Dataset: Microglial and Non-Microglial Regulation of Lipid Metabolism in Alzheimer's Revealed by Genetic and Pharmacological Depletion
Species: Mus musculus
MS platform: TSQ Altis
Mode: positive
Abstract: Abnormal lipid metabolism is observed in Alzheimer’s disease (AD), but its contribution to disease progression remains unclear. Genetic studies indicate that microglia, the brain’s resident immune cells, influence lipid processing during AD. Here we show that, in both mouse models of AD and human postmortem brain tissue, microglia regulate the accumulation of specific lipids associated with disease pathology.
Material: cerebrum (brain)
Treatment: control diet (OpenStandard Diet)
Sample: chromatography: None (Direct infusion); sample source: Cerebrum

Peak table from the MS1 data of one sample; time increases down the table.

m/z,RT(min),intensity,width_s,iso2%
879.3,9.91,2.0e5,12,-
613.3,9.91,1.9e5,12,-
546.0,9.91,1.8e5,151,-
664.4,9.91,1.6e5,146,-
612.4,9.91,1.5e5,20,-
952.4,9.93,2.4e5,163,-
955.3,9.93,2.3e5,142,-
909.6,9.93,2.3e5,12,-
991.8,9.93,2.2e5,147,-
950.3,9.93,2.1e5,137,-
932.8,9.93,2.1e5,134,-
587.2,9.93,2.0e5,142,-
671.7,9.93,1.9e5,178,-
938.8,9.96,2.1e5,140,-
441.2,9.96,2.1e5,60,-
935.5,9.96,2.1e5,148,-
635.4,9.96,2.1e5,149,-
435.2,9.96,2.0e5,60,-
413.2,9.96,1.8e5,60,-
589.8,9.96,1.8e5,131,-
662.4,9.96,1.7e5,135,-
539.2,9.96,1.4e5,176,-
591.0,9.96,1.4e5,130,-
394.2,9.96,1.4e5,18,-
877.0,9.98,2.3e5,130,-
920.6,9.98,2.3e5,160,-
720.2,9.98,2.3e5,146,-
933.3,9.98,2.2e5,151,-
961.2,9.98,2.2e5,125,-
438.2,9.98,1.6e5,14,-
598.1,9.98,1.5e5,138,-
518.3,9.98,1.5e5,166,-
471.1,9.98,1.2e5,10,-
940.3,10.00,2.3e5,138,-
686.6,10.00,2.3e5,165,-
639.6,10.00,2.1e5,136,-
965.6,10.00,2.1e5,149,-
983.7,10.00,2.0e5,134,-
949.7,10.00,2.0e5,150,-
603.9,10.00,1.8e5,142,-
666.3,10.00,1.5e5,148,-
650.5,10.00,1.5e5,134,-
611.2,10.00,1.5e5,138,-
939.7,10.02,2.3e5,172,-
975.0,10.02,2.3e5,128,-
931.9,10.02,2.2e5,196,-
892.0,10.02,2.1e5,147,-
985.8,10.02,2.1e5,138,-
956.1,10.02,1.9e5,148,-
685.5,10.02,1.9e5,154,-
861.4,12.03,2.1e5,130,-
633.1,12.03,2.0e5,151,-
678.4,12.03,2.0e5,132,-
566.8,12.03,1.9e5,125,-
552.3,12.03,1.4e5,153,-
612.7,12.03,1.3e5,136,-
523.9,12.03,1.2e5,129,-
583.2,12.04,2.1e5,192,-
910.1,12.04,2.0e5,126,-
618.5,12.04,1.9e5,142,-
595.1,12.04,1.8e5,133,-
968.1,12.04,1.8e5,132,-
604.9,12.04,1.7e5,7,-
595.7,12.04,1.7e5,132,-
715.0,12.04,1.5e5,126,-
959.8,12.06,2.3e5,166,-
961.6,12.06,2.1e5,128,-
600.4,12.06,1.8e5,6,-
641.7,12.06,1.7e5,4,-
657.8,12.06,1.4e5,5,-
585.4,12.06,1.3e5,131,-
664.8,12.06,1.3e5,15,-
554.8,12.06,1.2e5,8,-
995.5,12.08,2.2e5,173,-
989.7,12.08,2.2e5,144,-
609.1,12.08,2.1e5,308,-
629.0,12.08,1.9e5,5,-
986.3,12.08,1.7e5,126,-
575.9,12.08,1.6e5,10,-
626.1,12.08,1.3e5,6,-
583.8,12.08,1.2e5,4,-
513.0,12.08,9.1e4,5,-
649.6,12.09,1.9e5,128,-
920.3,12.09,1.7e5,17,-
571.3,12.09,1.6e5,136,-
578.4,12.09,1.4e5,12,-
567.3,12.11,1.9e5,155,-
928.0,12.11,1.8e5,9,-
616.8,12.11,1.7e5,137,-
592.6,12.11,1.1e5,7,-
881.0,12.13,2.1e5,7,-
949.2,12.13,2.0e5,12,-
958.8,12.13,1.8e5,4,-
644.8,12.13,1.8e5,7,-
643.4,12.13,1.6e5,27,-
596.3,12.13,1.6e5,135,-
588.4,12.13,1.0e5,8,-
729.0,12.14,2.3e5,9,-
618.9,12.14,2.0e5,18,-
598.1,12.14,1.5e5,28,-
904.0,12.16,2.2e5,143,-
997.2,12.16,2.1e5,22,-
988.1,12.16,2.0e5,21,-
947.4,12.16,1.9e5,14,-
965.3,12.16,1.9e5,8,-
975.9,12.16,1.9e5,17,-
603.0,12.16,1.9e5,7,-
610.4,12.16,1.4e5,11,-
958.6,12.18,2.3e5,145,-
950.8,12.18,2.2e5,153,-
837.2,12.18,2.2e5,11,-
907.2,12.18,1.9e5,137,-
649.3,12.18,1.6e5,14,-
512.2,12.18,1.2e5,13,-
927.6,12.19,2.2e5,31,-
882.1,12.19,2.1e5,13,-
662.9,12.19,2.0e5,7,-
966.1,12.19,2.0e5,140,-
591.4,12.19,1.4e5,10,-
564.6,12.19,1.4e5,10,-
554.4,12.19,1.4e5,13,-
608.9,12.19,1.1e5,11,-
507.6,12.19,8.9e4,8,-
990.2,12.21,2.1e5,139,-
566.6,12.21,1.6e5,16,-
510.1,12.21,1.5e5,5,-
555.2,12.21,1.4e5,12,-
593.7,12.21,1.2e5,12,-
974.1,12.23,2.3e5,148,-
998.0,12.23,2.2e5,138,-
964.6,12.23,2.1e5,149,-
983.4,12.23,2.0e5,8,-
657.0,12.23,1.8e5,14,-
611.5,12.23,1.7e5,174,-
576.3,12.23,1.5e5,7,-
556.9,12.23,1.4e5,11,-
584.1,12.23,1.2e5,21,-
826.0,12.24,2.3e5,9,-
597.4,12.24,1.9e5,22,-
569.5,12.24,1.6e5,6,-
552.9,12.24,1.4e5,5,-
576.6,12.24,1.3e5,13,-
560.9,12.24,1.3e5,5,-
582.1,12.24,1.2e5,14,-
980.1,12.26,2.4e5,10,-
827.3,12.26,2.3e5,6,-
686.4,12.26,2.1e5,13,-
531.5,12.26,1.9e5,10,-
664.5,12.26,1.7e5,12,-
588.6,12.26,1.5e5,19,-
620.4,12.26,1.4e5,146,-
912.1,12.28,2.3e5,6,-
713.0,12.28,2.1e5,6,-
892.0,12.28,2.0e5,15,-
948.3,12.28,1.6e5,11,-
923.3,12.29,2.1e5,15,-
574.1,12.31,2.2e5,11,-
925.4,12.31,2.1e5,29,-
663.4,12.31,2.0e5,165,-
706.1,12.31,1.9e5,18,-
615.3,12.31,1.9e5,17,-
954.8,12.31,1.8e5,16,-
662.3,12.31,1.7e5,9,-
713.8,12.31,1.6e5,19,-
578.4,12.31,1.6e5,8,-
590.9,12.31,1.5e5,26,-
587.6,12.31,1.5e5,20,-
511.4,12.31,1.4e5,7,-
677.6,12.33,2.3e5,5,-
690.0,12.33,2.1e5,11,-
993.2,12.33,2.1e5,19,-
609.4,12.33,2.0e5,10,-
656.6,12.33,1.5e5,22,-
608.3,12.33,1.5e5,6,-
644.2,12.33,1.4e5,8,-
562.2,12.33,1.4e5,24,-
660.1,12.33,1.3e5,14,-
611.9,12.33,1.3e5,13,-
540.3,12.33,9.0e4,10,-
645.2,12.34,2.3e5,17,-
889.1,12.34,2.3e5,18,-
639.7,12.34,1.7e5,15,-
987.4,12.34,1.6e5,4,-
576.9,12.34,1.6e5,11,-
584.8,12.34,1.2e5,6,-
934.4,12.36,2.3e5,43,-
702.9,12.36,1.8e5,13,-
964.0,12.38,2.0e5,10,-
515.4,12.38,1.9e5,11,-
666.7,12.38,1.8e5,22,-
645.8,12.39,1.8e5,9,-
614.2,12.39,1.3e5,10,-
905.1,12.41,2.2e5,11,-
921.9,12.41,2.0e5,15,-
594.0,12.41,1.2e5,9,-
644.6,12.41,1.2e5,11,-
610.2,12.41,1.2e5,6,-
584.4,12.41,1.2e5,7,-
650.9,12.43,2.2e5,13,-
949.6,12.43,2.0e5,31,-
992.9,12.43,1.9e5,35,-
563.6,12.43,1.8e5,9,-
638.1,12.43,1.5e5,4,-
569.0,12.43,1.2e5,16,-
966.8,12.44,2.3e5,16,-
988.6,12.44,2.3e5,211,-
978.4,12.44,2.2e5,19,-
672.3,12.44,2.0e5,46,-
995.9,12.44,2.0e5,9,-
893.2,12.44,1.9e5,19,-
920.1,12.44,1.8e5,6,-
666.4,12.44,1.6e5,10,-
664.0,12.44,1.5e5,11,-
976.4,12.46,2.1e5,35,-
975.4,12.46,2.1e5,33,-
554.5,12.46,1.4e5,8,-
604.6,12.48,2.2e5,27,-
981.4,12.48,2.2e5,175,-
939.2,12.48,2.1e5,34,-
678.0,12.48,2.1e5,155,-
597.1,12.48,1.5e5,9,-
617.0,12.48,1.4e5,10,-
564.3,12.48,1.4e5,18,-
642.8,12.48,1.4e5,13,-
596.5,12.49,1.9e5,29,-
907.1,12.49,1.9e5,7,-
690.1,12.49,1.9e5,20,-
600.9,12.49,1.9e5,11,-
587.0,12.49,1.8e5,36,-
879.1,12.49,1.8e5,6,-
604.3,12.49,1.6e5,10,-
588.8,12.49,1.5e5,11,-
607.6,12.49,1.5e5,11,-
522.3,12.49,1.4e5,30,-
950.0,12.51,2.0e5,4,-
626.9,12.51,1.7e5,36,-
575.8,12.51,1.5e5,8,-
556.1,12.51,1.3e5,43,-
940.0,12.53,2.1e5,15,-
918.1,12.53,1.8e5,9,-
660.7,12.53,1.6e5,18,-
589.9,12.53,1.6e5,9,-
875.0,12.54,2.3e5,17,-
958.8,12.54,2.3e5,23,-
595.6,12.54,2.3e5,19,-
999.4,12.54,2.1e5,209,-
985.2,12.54,2.1e5,9,-
935.3,12.54,2.1e5,12,-
867.9,12.54,2.1e5,22,-
955.8,12.54,2.0e5,11,-
862.1,12.54,2.0e5,8,-
973.7,12.54,2.0e5,21,-
634.6,12.54,1.6e5,178,-
608.7,12.54,1.4e5,16,-
873.3,12.56,2.2e5,6,-
967.1,12.56,2.2e5,18,-
637.6,12.56,2.1e5,25,-
596.1,12.58,1.9e5,18,-
620.2,12.58,1.6e5,11,-
642.5,12.58,1.4e5,43,-
513.1,12.58,1.2e5,43,-
533.6,12.58,1.1e5,6,-
537.6,12.59,2.3e5,12,-
968.1,12.59,2.3e5,16,-
905.9,12.59,1.9e5,11,-
544.9,12.59,1.3e5,11,-
868.2,12.61,2.2e5,27,-
661.7,12.61,2.1e5,15,-
890.9,12.61,2.0e5,37,-
649.6,12.61,1.9e5,40,-
934.0,12.61,1.9e5,11,-
663.2,12.61,1.7e5,21,-
666.7,12.63,1.8e5,15,-
702.2,12.63,1.2e5,5,-
512.0,12.63,1.1e5,9,-
989.2,12.64,2.3e5,22,-
677.4,12.64,2.2e5,12,-
950.4,12.64,1.8e5,8,-
614.7,12.64,1.7e5,22,-
641.2,12.64,1.6e5,19,-
608.3,12.64,1.5e5,21,-
586.5,12.64,1.2e5,7,-
521.9,12.64,1.0e5,9,-
882.4,12.66,2.4e5,12,-
955.3,12.66,2.3e5,28,-
703.2,12.66,2.3e5,11,-
852.0,12.66,2.0e5,11,-
619.4,12.66,1.9e5,35,-
627.3,12.66,1.9e5,15,-
665.0,12.66,1.3e5,14,-
934.9,12.68,2.2e5,20,-
892.9,12.68,2.0e5,15,-
618.3,12.68,1.9e5,167,-
625.2,12.68,1.2e5,6,-
706.3,12.69,2.3e5,10,-
591.2,12.69,1.9e5,14,-
974.9,12.69,1.7e5,10,-
612.5,12.69,1.6e5,24,-
544.4,12.69,1.5e5,9,-
925.0,12.69,1.3e5,5,-
616.8,12.69,1.2e5,8,-
571.8,12.69,1.1e5,4,-
513.8,12.69,1.0e5,21,-
907.0,12.71,2.3e5,13,-
948.2,12.71,2.2e5,15,-
647.2,12.73,2.1e5,10,-
919.1,12.73,1.8e5,29,-
648.9,12.73,1.8e5,36,-
590.1,12.73,1.5e5,15,-
636.4,12.74,1.5e5,47,-
577.6,12.74,1.3e5,10,-
976.7,12.76,2.3e5,7,-
666.4,12.76,1.6e5,10,-
921.1,12.76,1.6e5,8,-
644.3,12.76,1.4e5,18,-
580.9,12.76,1.3e5,18,-
938.9,12.78,2.3e5,21,-
511.3,12.78,1.5e5,10,-
600.7,12.78,1.5e5,11,-
562.6,12.78,1.3e5,14,-
930.3,12.79,2.2e5,13,-
546.3,12.79,1.8e5,19,-
596.9,12.79,1.7e5,12,-
567.5,12.79,1.3e5,9,-
664.1,12.79,1.2e5,9,-
919.5,12.81,2.2e5,183,-
994.7,12.81,2.2e5,17,-
973.0,12.81,2.2e5,29,-
892.0,12.81,2.1e5,29,-
657.0,12.81,2.0e5,17,-
633.0,12.81,1.9e5,10,-
662.1,12.81,1.7e5,15,-
606.8,12.81,1.5e5,9,-
584.5,12.81,1.5e5,22,-
611.0,12.81,1.4e5,10,-
858.3,12.83,2.2e5,10,-
899.9,12.83,2.1e5,9,-
951.3,12.83,2.1e5,36,-
902.4,12.83,1.8e5,11,-
593.8,12.83,1.6e5,12,-
641.8,12.83,1.5e5,4,-
652.4,12.84,2.1e5,8,-
613.2,12.84,1.8e5,12,-
616.3,12.84,1.8e5,22,-
512.0,12.84,1.0e5,5,-
934.5,12.86,2.0e5,8,-
993.8,12.86,2.0e5,21,-
955.0,12.86,1.8e5,15,-
596.1,12.86,1.7e5,15,-
924.6,12.88,2.3e5,44,-
920.7,12.88,2.2e5,24,-
959.1,12.88,2.0e5,18,-
985.0,12.89,2.1e5,8,-
721.7,12.89,2.0e5,7,-
668.6,12.89,1.7e5,15,-
598.6,12.89,1.6e5,9,-
582.3,12.89,1.2e5,13,-
998.9,12.91,2.2e5,6,-
545.4,12.93,2.2e5,13,-
560.1,12.94,2.1e5,41,-
